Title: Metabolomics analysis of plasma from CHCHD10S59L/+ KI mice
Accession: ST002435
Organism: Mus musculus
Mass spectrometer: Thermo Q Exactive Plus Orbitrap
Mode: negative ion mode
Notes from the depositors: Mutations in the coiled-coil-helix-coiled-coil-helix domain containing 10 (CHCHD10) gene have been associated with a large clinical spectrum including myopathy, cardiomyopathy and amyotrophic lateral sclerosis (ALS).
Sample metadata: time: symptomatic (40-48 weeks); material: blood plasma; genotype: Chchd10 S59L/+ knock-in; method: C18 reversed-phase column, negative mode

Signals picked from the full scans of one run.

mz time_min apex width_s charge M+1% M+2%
289.927 1.26 3.4e5 6 - - -
87.924 1.26 3.2e5 3 - - -
268.979 1.26 3.0e5 6 - - -
331.893 1.26 3.0e5 4 - - -
180.917 1.26 2.6e5 5 - - -
411.891 1.26 1.9e5 2 - - -
265.949 1.26 1.8e5 5 - - -
110.975 1.26 6.8e5 10 - - -
258.950 1.26 3.7e5 6 - - -
123.945 1.26 2.7e5 5 - - -
343.982 1.26 5.1e5 5 - - -
217.012 1.26 4.1e5 6 - - -
236.917 1.26 1.8e5 6 - - -
314.102 1.26 1.6e5 4 - - -
232.976 1.26 1.4e5 4 - - -
289.937 1.26 1.4e5 4 - - -
307.035 1.27 3.5e5 5 - - -
325.008 1.27 3.1e5 4 - - -
322.000 1.27 1.6e5 3 - - -
187.072 1.27 8.1e5 5 - - -
120.898 1.27 2.3e5 2 - - -
281.028 1.27 1.7e5 5 - - -
203.014 1.27 1.6e5 7 - - -
89.046 1.28 4.4e5 3 - - -
116.071 1.28 3.5e5 6 - - -
118.926 1.28 8.1e5 15 - - -
278.125 1.28 3.8e5 5 - - -
145.050 1.29 2.2e5 1 - - -
388.030 1.29 2.1e5 10 - - -
412.867 1.29 1.7e5 9 - - -
289.974 1.29 2.5e5 4 - - -
373.027 1.29 1.9e5 3 - - -
137.035 1.29 1.4e5 4 - - -
279.035 1.30 3.2e5 4 - - -
226.977 1.30 2.4e5 4 - - -
271.895 1.30 1.6e5 6 - - -
399.996 1.30 8.8e5 3 1 13 -
361.936 1.30 4.9e5 3 - - -
139.025 1.30 2.1e5 4 - - -
329.860 1.30 1.9e5 5 - - -
363.933 1.30 1.8e5 3 - - -
97.003 1.30 1.4e5 4 - - -
184.019 1.30 4.5e5 5 - - -
357.032 1.30 2.8e5 4 - - -
300.952 1.30 2.5e5 5 - - -
413.651 1.30 2.4e5 5 - - -
306.939 1.30 1.9e5 5 - - -
291.887 1.30 1.8e5 5 - - -
224.980 1.31 6.3e5 4 - - -
371.965 1.31 2.4e5 4 - - -
246.955 1.31 1.9e5 5 - - -
264.952 1.31 1.9e5 3 - - -
315.059 1.31 1.7e5 4 - - -
248.936 1.31 1.5e5 4 - - -
348.950 1.31 1.4e5 3 - - -
316.984 1.31 3.7e5 5 - - -
196.957 1.31 1.8e5 6 - - -
287.053 1.31 1.5e5 6 - - -
140.009 1.32 3.9e5 4 - - -
165.005 1.32 2.7e5 5 - - -
327.863 1.32 2.4e5 4 - - -
294.894 1.32 1.6e5 4 - - -
96.019 1.32 1.5e5 5 - - -
184.012 1.32 1.4e5 4 - - -
168.018 1.32 6.5e5 5 - - -
148.032 1.32 2.4e5 5 - - -
189.957 1.32 2.1e5 8 - - -
124.014 1.32 1.9e5 4 - - -
411.654 1.32 1.9e5 4 - - -
430.958 1.32 1.8e5 4 - - -
231.999 1.32 1.8e5 5 - - -
309.897 1.32 1.4e5 5 - - -
342.070 1.33 5.0e5 4 - - -
355.970 1.33 2.8e5 4 - - -
240.975 1.33 2.0e5 3 - - -
300.903 1.33 1.8e5 5 - - -
282.942 1.33 1.8e5 4 - - -
129.018 1.33 8.7e5 5 - - -
99.924 1.33 6.3e5 1 - - -
298.906 1.33 3.0e5 5 - - -
262.929 1.33 2.8e5 5 - - -
157.011 1.33 2.8e5 11 - - -
364.052 1.33 1.7e5 3 - - -
218.982 1.33 1.6e5 6 - - -
350.875 1.34 2.2e5 5 - - -
340.846 1.34 2.0e5 3 - - -
301.915 1.34 1.8e5 4 - - -
273.967 1.34 6.2e5 5 1 14 -
311.944 1.34 1.4e5 4 - - -
130.050 1.34 5.5e5 5 - - -
161.849 1.35 4.1e5 8 - - -
114.018 1.35 1.8e5 5 - - -
209.833 1.36 6.7e5 9 - - -
197.902 1.36 5.8e5 7 - - -
275.958 1.36 2.3e5 4 - - -
89.014 1.36 2.0e5 2 - - -
342.825 1.36 1.9e5 4 - - -
251.822 1.36 1.9e5 5 - - -
199.022 1.36 1.5e5 4 - - -
272.958 1.36 1.4e5 4 - - -
215.868 1.36 7.1e5 5 - - -
227.894 1.36 4.0e5 5 - - -
217.865 1.36 4.0e5 6 - - -
261.851 1.36 3.1e5 5 - - -
352.854 1.36 2.8e5 3 - - -
156.894 1.36 1.7e5 5 - - -
247.850 1.37 3.9e5 6 - - -
249.942 1.37 2.6e5 5 - - -
199.899 1.37 2.0e5 6 - - -
114.933 1.38 8.9e5 2 - - -
99.924 1.38 5.8e5 2 - - -
118.926 1.38 5.2e5 3 - - -
249.848 1.38 3.3e5 6 - - -
277.937 1.38 3.0e5 6 - - -
105.018 1.38 2.6e5 6 - - -
267.908 1.38 1.8e5 3 - - -
418.980 1.39 2.5e5 2 - - -
85.028 1.39 1.9e5 3 - - -
411.960 1.39 1.5e5 3 - - -
61.987 1.39 2.8e5 4 - - -
379.834 1.39 2.2e5 9 - - -
277.771 1.40 2.9e5 4 - - -
284.913 1.40 2.4e5 5 - - -
120.898 1.40 1.5e5 3 - - -
424.831 1.40 1.4e5 10 - - -
331.948 1.40 7.0e5 5 - - -
333.963 1.40 5.7e5 4 - - -
277.913 1.40 3.8e5 8 - - -
301.018 1.40 2.2e5 4 - - -
250.976 1.40 2.0e5 7 - - -
303.034 1.40 1.7e5 5 - - -
178.905 1.40 1.5e5 6 - - -
207.923 1.40 1.5e5 6 - - -
99.925 1.41 6.8e5 2 - - -
440.962 1.41 1.6e5 5 - - -
457.941 1.41 7.0e5 7 - - -
524.847 1.41 3.7e5 5 1 24 -
285.943 1.42 2.8e5 10 - - -
389.863 1.42 2.4e5 8 - - -
199.941 1.42 2.2e5 8 - - -
143.034 1.42 1.7e5 179 - - -
104.927 1.42 4.5e5 12 - - -
421.005 1.42 4.0e5 5 - - -
343.995 1.42 3.9e5 19 - - -
361.867 1.42 1.8e5 9 - - -
488.870 1.43 6.3e5 7 1 21 -
88.011 1.43 4.2e5 9 - - -
535.884 1.43 3.7e5 5 1 26 -
282.917 1.43 3.1e5 7 - - -
319.879 1.43 3.0e5 6 - - -
252.947 1.43 2.8e5 9 - - -
355.856 1.43 6.1e5 5 - - -
182.960 1.43 2.4e5 5 - - -
259.007 1.43 1.8e5 5 - - -
313.890 1.43 1.7e5 5 - - -
229.884 1.43 1.5e5 6 - - -
245.947 1.44 7.9e5 9 - - -
185.954 1.44 3.8e5 6 - - -
312.928 1.44 2.6e5 8 - - -
391.969 1.44 1.6e5 5 - - -
458.945 1.44 1.5e5 3 - - -
243.931 1.44 3.9e5 6 2 23 -
473.915 1.44 1.9e5 7 - - -
345.964 1.44 7.4e5 3 1 18 -
85.028 1.44 4.1e5 3 - - -
438.967 1.44 3.5e5 6 - - -
680.898 1.44 2.8e5 5 - - -
617.033 1.44 1.8e5 4 - - -
154.998 1.44 1.6e5 5 - - -
433.963 1.45 5.9e5 5 - - -
649.968 1.45 3.2e5 5 - - -
88.987 1.45 2.2e5 13 - - -
132.899 1.45 2.2e5 3 - - -
341.909 1.45 1.7e5 5 - - -
158.975 1.45 1.5e5 6 - - -
140.964 1.45 1.5e5 4 - - -
166.974 1.45 1.5e5 8 - - -
248.979 1.45 5.1e5 8 - - -
426.964 1.45 4.1e5 4 - - -
437.963 1.45 3.1e5 5 - - -
292.945 1.45 2.0e5 5 - - -
288.951 1.45 1.4e5 6 - - -
99.924 1.46 7.7e5 4 - - -
135.894 1.46 5.1e5 3 - - -
213.001 1.46 3.1e5 9 - - -
291.947 1.46 3.0e5 5 - - -
228.944 1.46 1.5e5 6 - - -
234.820 1.46 1.4e5 4 - - -
287.942 1.46 3.4e5 10 - - -
524.931 1.46 2.5e5 5 1 25 -
462.415 1.46 2.5e5 5 2 30 -
137.891 1.46 2.2e5 2 - - -
423.011 1.46 2.1e5 5 - - -
630.995 1.46 1.7e5 4 - - -
185.958 1.46 1.4e5 7 - - -
427.011 1.47 2.0e5 4 - - -
333.927 1.47 2.0e5 9 - - -
669.945 1.47 1.8e5 4 - - -
157.900 1.47 1.5e5 4 - - -
428.014 1.47 3.5e5 4 - - -
